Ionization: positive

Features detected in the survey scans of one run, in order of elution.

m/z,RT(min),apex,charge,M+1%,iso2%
667.563,16.71,3.0e1,-,-,-
570.553,16.71,2.7e1,-,-,-
102.095,16.71,2.1e1,-,-,-
710.593,16.71,1.8e1,-,-,-
504.412,16.71,1.5e1,-,-,-
519.442,16.71,1.4e1,-,-,-
658.580,16.72,4.5e1,-,-,-
304.960,16.72,2.2e1,-,-,-
149.938,16.72,1.1e1,-,-,-
215.124,16.73,2.7e1,-,-,-
496.463,16.73,2.1e1,-,-,-
506.441,16.73,1.9e1,-,-,-
685.600,16.73,1.6e1,-,-,-
509.448,16.73,1.4e1,-,-,-
480.427,16.73,1.3e1,-,-,-
604.544,16.73,6.8e1,-,-,-
646.584,16.73,5.4e1,-,-,-
554.518,16.73,4.8e1,-,-,-
609.564,16.73,4.5e1,-,-,-
619.561,16.73,4.1e1,-,-,-
510.469,16.73,3.3e1,-,-,-
549.471,16.73,2.4e1,-,-,-
170.096,16.73,1.5e1,-,-,-
699.608,16.73,1.4e1,-,-,-
596.568,16.74,6.1e1,-,-,-
648.601,16.74,5.0e1,-,-,-
630.553,16.74,4.8e1,-,-,-
593.536,16.74,4.7e1,-,-,-
102.134,16.74,3.2e1,-,-,-
560.482,16.74,3.1e1,-,-,-
679.638,16.74,2.6e1,-,-,-
520.449,16.74,2.6e1,-,-,-
559.451,16.74,2.3e1,-,-,-
532.451,16.74,2.1e1,-,-,-
611.144,16.74,1.5e1,-,-,-
607.549,16.75,5.5e1,-,-,-
565.513,16.75,4.3e1,-,-,-
149.028,16.75,3.3e1,-,-,-
720.662,16.75,2.5e1,-,-,-
399.277,16.75,1.2e1,-,-,-
470.439,16.75,1.0e1,-,-,-
112.018,16.75,9.1e0,-,-,-
522.467,16.76,3.5e1,-,-,-
572.474,16.76,2.9e1,-,-,-
619.546,16.77,4.7e1,-,-,-
605.533,16.77,4.6e1,-,-,-
537.476,16.77,3.0e1,-,-,-
677.622,16.77,2.8e1,-,-,-
561.471,16.77,2.8e1,-,-,-
625.491,16.77,1.9e1,-,-,-
754.655,16.77,1.7e1,-,-,-
401.928,16.77,1.3e1,-,-,-
662.607,16.78,5.1e1,-,-,-
540.510,16.78,4.8e1,-,-,-
674.605,16.78,4.3e1,-,-,-
614.516,16.78,4.3e1,-,-,-
621.576,16.78,3.8e1,-,-,-
631.551,16.78,3.4e1,-,-,-
659.587,16.78,2.3e1,-,-,-
570.441,16.78,1.7e1,-,-,-
555.402,16.78,1.6e1,-,-,-
585.583,16.78,1.6e1,-,-,-
660.599,16.79,5.8e1,-,-,-
603.528,16.79,4.2e1,-,-,-
540.123,16.79,3.9e1,-,-,-
730.645,16.79,3.1e1,-,-,-
182.188,16.79,2.6e1,-,-,-
498.469,16.79,2.2e1,-,-,-
545.442,16.79,1.8e1,-,-,-
362.917,16.79,1.8e1,-,-,-
147.935,16.79,1.6e1,-,-,-
326.862,16.79,1.4e1,-,-,-
588.501,16.79,4.1e1,-,-,-
553.512,16.79,3.4e1,-,-,-
427.273,16.79,3.0e1,-,-,-
803.506,16.79,1.6e1,-,-,-
362.910,16.79,1.4e1,-,-,-
510.459,16.80,2.8e1,-,-,-
557.061,16.80,1.8e1,-,-,-
648.593,16.81,5.4e1,-,-,-
562.488,16.81,4.3e1,-,-,-
628.537,16.81,4.1e1,-,-,-
579.527,16.81,3.9e1,-,-,-
550.144,16.81,3.7e1,1,50,36
215.121,16.81,2.7e1,-,-,-
821.480,16.81,1.5e1,-,-,-
464.377,16.81,1.5e1,-,-,-
517.405,16.81,1.1e1,-,-,-
146.982,16.82,2.5e1,-,-,-
523.465,16.82,2.4e1,-,-,-
689.628,16.82,2.1e1,-,-,-
744.664,16.82,1.2e1,-,-,-
702.638,16.83,3.4e1,-,-,-
102.133,16.83,3.1e1,-,-,-
645.549,16.83,2.3e1,-,-,-
399.289,16.83,2.0e1,-,-,-
471.312,16.83,1.8e1,-,-,-
726.639,16.83,1.8e1,-,-,-
519.435,16.83,1.6e1,-,-,-
257.126,16.83,1.3e1,-,-,-
401.923,16.83,1.3e1,-,-,-
265.957,16.84,5.4e1,-,-,-
526.505,16.84,4.3e1,-,-,-
496.449,16.84,2.8e1,-,-,-
569.541,16.84,2.7e1,-,-,-
482.431,16.84,2.3e1,-,-,-
514.491,16.84,1.4e1,-,-,-
436.312,16.84,1.2e1,-,-,-
630.545,16.84,5.8e1,-,-,-
676.611,16.84,5.1e1,-,-,-
644.556,16.84,4.8e1,-,-,-
690.632,16.84,4.6e1,-,-,-
273.159,16.84,4.3e1,-,-,-
524.484,16.84,4.3e1,-,-,-
441.283,16.84,3.5e1,-,-,-
585.478,16.84,2.6e1,-,-,-
494.446,16.84,2.3e1,-,-,-
665.631,16.84,2.2e1,-,-,-
821.491,16.84,1.8e1,-,-,-
111.025,16.84,1.3e1,-,-,-
610.586,16.85,5.7e1,-,-,-
554.521,16.85,4.8e1,-,-,-
658.568,16.85,3.5e1,-,-,-
469.902,16.85,2.4e1,-,-,-
415.262,16.85,1.4e1,-,-,-
646.573,16.86,6.1e1,-,-,-
638.604,16.86,4.4e1,-,-,-
692.659,16.86,4.2e1,-,-,-
427.265,16.86,3.6e1,-,-,-
182.191,16.86,2.6e1,-,-,-
430.890,16.86,2.2e1,-,-,-
535.470,16.86,2.0e1,-,-,-
149.024,16.86,1.9e1,-,-,-
629.546,16.87,3.0e1,-,-,-
636.592,16.88,6.7e1,-,-,-
304.963,16.88,3.5e1,-,-,-
510.473,16.88,2.9e1,-,-,-
647.575,16.89,3.3e1,-,-,-
575.489,16.89,2.8e1,-,-,-
186.147,16.89,1.8e1,-,-,-
362.909,16.89,1.7e1,-,-,-
124.089,16.89,1.3e1,-,-,-
632.569,16.90,6.3e1,-,-,-
547.455,16.90,2.7e1,-,-,-
601.513,16.90,2.6e1,-,-,-
511.466,16.90,1.8e1,-,-,-
259.142,16.90,1.6e1,-,-,-
226.952,16.90,6.0e1,-,-,-
607.558,16.90,4.5e1,-,-,-
603.515,16.90,4.2e1,-,-,-
551.489,16.90,3.4e1,-,-,-
572.469,16.90,3.1e1,-,-,-
629.531,16.90,3.1e1,-,-,-
661.600,16.90,2.7e1,-,-,-
604.537,16.91,6.5e1,-,-,-
562.489,16.91,5.5e1,-,-,-
158.964,16.91,4.3e1,-,-,-
111.020,16.91,1.1e1,-,-,-
593.534,16.92,6.1e1,-,-,-
619.549,16.92,4.7e1,-,-,-
666.624,16.92,4.1e1,-,-,-
273.157,16.92,3.8e1,-,-,-
414.254,16.92,3.7e1,-,-,-
526.491,16.92,3.6e1,-,-,-
663.599,16.92,3.2e1,-,-,-
471.307,16.92,2.0e1,-,-,-
514.499,16.92,2.0e1,-,-,-
257.128,16.92,1.7e1,-,-,-
519.441,16.92,1.4e1,-,-,-
582.550,16.93,6.2e1,-,-,-
565.510,16.93,4.3e1,-,-,-
524.486,16.93,4.2e1,-,-,-
633.564,16.93,4.2e1,-,-,-
229.134,16.93,4.1e1,-,-,-
621.561,16.93,4.0e1,-,-,-
588.517,16.93,3.8e1,-,-,-
589.499,16.93,3.8e1,-,-,-
615.516,16.93,3.2e1,-,-,-
520.454,16.93,3.1e1,-,-,-
665.477,16.93,1.6e1,-,-,-
717.650,16.93,1.3e1,-,-,-
754.673,16.93,1.3e1,-,-,-
537.875,16.93,1.1e1,-,-,-
147.938,16.93,1.1e1,-,-,-
700.622,16.94,3.9e1,-,-,-
391.269,16.94,3.5e1,-,-,-
534.473,16.94,2.9e1,-,-,-
659.577,16.94,2.8e1,-,-,-
643.544,16.94,2.4e1,-,-,-
559.451,16.94,2.3e1,-,-,-
443.307,16.94,2.2e1,-,-,-
577.504,16.95,4.3e1,-,-,-
563.491,16.95,4.3e1,-,-,-
642.550,16.95,3.9e1,-,-,-
540.520,16.95,3.9e1,-,-,-
658.579,16.95,3.9e1,-,-,-
649.601,16.95,3.9e1,-,-,-
597.569,16.95,3.0e1,-,-,-
535.453,16.95,2.4e1,-,-,-
521.443,16.95,2.2e1,-,-,-
